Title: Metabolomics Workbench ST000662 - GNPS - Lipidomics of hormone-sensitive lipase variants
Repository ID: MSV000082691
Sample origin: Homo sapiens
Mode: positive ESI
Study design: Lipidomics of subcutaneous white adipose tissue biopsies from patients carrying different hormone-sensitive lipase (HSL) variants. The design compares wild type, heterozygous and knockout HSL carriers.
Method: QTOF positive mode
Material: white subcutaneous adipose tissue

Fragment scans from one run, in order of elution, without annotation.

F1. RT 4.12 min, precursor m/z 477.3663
# mz | Relative [%]
58.8922 | 2.9
59.0643 | 52.0
116.9691 | 4.1
195.0359 | 7.0
283.1854 | 2.8
372.9954 | 3.2
386.9678 | 4.9
393.1932 | 3.3
394.1924 | 3.3
394.2372 | 3.3
417.1594 | 4.3
417.3395 | 5.4
431.3458 | 3.5
433.2904 | 6.1
433.3315 | 3.5
442.3459 | 3.5
477.3671 | 100.0

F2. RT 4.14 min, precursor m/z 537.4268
# mz | Relative [%]
59.0641 | 18.9
116.9668 | 1.1
195.0347 | 7.2
281.0530 | 2.3
282.0482 | 3.0
373.9305 | 2.6
375.2929 | 6.5
431.9437 | 1.4
445.3832 | 6.4
460.3345 | 2.2
461.3739 | 1.4
479.3807 | 1.5
537.4243 | 100.0

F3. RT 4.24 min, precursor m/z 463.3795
# mz | Relative [%]
59.0643 | 4.0
139.0761 | 4.9
151.0756 | 4.4
165.0918 | 2.8
166.0869 | 4.9
203.1071 | 4.1
319.3018 | 3.4
362.2998 | 3.4
417.3729 | 4.2
427.3746 | 3.4
428.3612 | 13.6
445.3860 | 64.9
463.3839 | 100.0

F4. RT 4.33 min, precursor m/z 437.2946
# mz | Relative [%]
59.0630 | 12.2
377.2730 | 100.0
392.2873 | 12.3
395.2809 | 12.3
420.3197 | 19.0
437.2991 | 8.7

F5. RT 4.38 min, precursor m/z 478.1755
# mz | Relative [%]
59.0637 | 40.7
73.0490 | 4.8
207.0316 | 18.3
221.0840 | 23.4
223.0633 | 28.7
265.0184 | 5.1
266.9986 | 27.8
281.0506 | 72.3
297.0831 | 35.2
299.0629 | 4.3
355.0699 | 71.5
371.1008 | 100.0
377.2745 | 55.4
437.3117 | 10.5
443.3480 | 5.9
460.3757 | 4.7
461.3643 | 7.6
478.1793 | 31.2

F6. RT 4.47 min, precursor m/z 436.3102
# mz | Relative [%]
71.0883 | 4.8
85.1032 | 2.9
149.0227 | 14.5
275.1614 | 5.7
279.1594 | 3.1
374.2720 | 7.6
376.2902 | 70.2
391.2779 | 3.2
394.2974 | 5.6
419.3158 | 27.9
436.3091 | 100.0

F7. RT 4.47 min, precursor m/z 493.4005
# mz | Relative [%]
59.0632 | 100.0
59.0735 | 14.7
102.1288 | 14.1
133.1049 | 8.0
149.0286 | 17.0
191.1068 | 4.8
195.0380 | 51.9
351.1288 | 34.8
392.2627 | 27.6
410.1885 | 7.1
410.2171 | 7.1
451.3230 | 22.2
452.1670 | 14.8
452.2315 | 22.2
452.2900 | 29.6
475.3759 | 7.6

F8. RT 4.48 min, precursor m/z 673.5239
# mz | Relative [%]
184.0726 | 53.8
441.9893 | 3.0
614.1785 | 5.6
615.1832 | 6.4
616.1771 | 20.8
618.0071 | 2.6
632.1780 | 4.1
673.5286 | 100.0

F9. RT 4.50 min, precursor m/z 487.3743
# mz | Relative [%]
59.0656 | 2.4
133.1031 | 3.9
151.0744 | 5.5
165.0907 | 5.6
187.1548 | 3.5
199.1508 | 3.2
211.1497 | 3.0
232.9847 | 3.0
245.1507 | 3.0
293.1917 | 5.2
349.2591 | 9.5
399.3488 | 3.4
409.3481 | 2.9
427.0113 | 14.9
427.3579 | 9.2
445.3682 | 54.8
469.3553 | 30.6
487.3745 | 100.0

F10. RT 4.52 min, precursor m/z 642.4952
# mz | Relative [%]
116.9694 | 1.0
141.0902 | 1.2
155.1095 | 2.3
195.0345 | 3.7
369.2285 | 23.2
413.2724 | 1.0
439.3434 | 3.1
448.2614 | 1.4
453.3577 | 22.7
467.3732 | 23.9
484.3872 | 1.1
580.4140 | 1.6
580.8796 | 3.5
582.8839 | 1.6
583.2875 | 1.2
607.4799 | 1.6
625.4922 | 8.2
642.4963 | 100.0

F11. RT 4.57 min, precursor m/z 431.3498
# mz | Relative [%]
116.9683 | 23.1
134.9786 | 4.0
167.0699 | 18.5
195.0356 | 68.2
237.0826 | 100.0
431.3517 | 87.8

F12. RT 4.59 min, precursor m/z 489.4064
# mz | Relative [%]
59.0638 | 22.9
167.0701 | 4.3
195.0372 | 4.2
237.0840 | 4.0
295.1992 | 2.3
377.1865 | 1.8
429.3275 | 2.9
429.3655 | 2.2
431.3524 | 36.3
489.4049 | 100.0
